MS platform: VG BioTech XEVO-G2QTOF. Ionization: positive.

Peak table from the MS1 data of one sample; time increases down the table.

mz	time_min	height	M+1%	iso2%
123.045	1.81	4.4e2	-	-
196.063	1.81	3.9e2	-	-
213.964	1.81	4.4e2	-	-
326.969	1.81	1.1e3	-	-
211.963	1.81	7.9e2	-	-
271.960	1.82	4.1e2	-	-
285.941	1.82	9.4e2	-	-
256.964	1.82	5.7e2	-	-
361.954	1.83	6.7e2	-	-
211.965	1.83	9.4e2	-	-
205.953	1.83	6.7e2	-	-
233.944	1.83	4.4e2	-	-
211.959	1.83	3.9e2	-	-
117.019	1.83	6.5e2	-	-
256.959	1.84	3.8e2	-	-
326.973	1.84	7.6e2	-	-
228.965	1.84	6.4e2	-	-
197.044	1.84	5.7e2	-	-
491.982	1.85	4.1e2	-	-
130.032	1.85	1.1e3	-	-
332.141	1.85	4.4e2	-	-
491.972	1.85	4.2e2	-	-
396.063	1.85	4.7e2	-	-
795.139	1.86	6.9e2	-	-
87.027	1.86	7.2e2	-	-
98.061	1.86	5.0e2	-	-
411.016	1.86	9.0e2	-	-
117.038	1.86	4.9e2	-	-
438.058	1.87	5.3e2	32	-
229.156	1.87	6.4e2	-	-
325.077	1.87	9.4e2	20	-
129.037	1.87	8.1e2	-	-
129.058	1.87	8.0e2	-	-
396.056	1.87	5.1e2	-	-
438.052	1.87	5.1e2	-	-
173.143	1.88	4.1e2	-	-
166.061	1.88	5.4e2	-	-
396.051	1.88	4.1e2	-	-
491.979	1.89	5.3e2	-	-
152.071	1.89	5.3e2	-	-
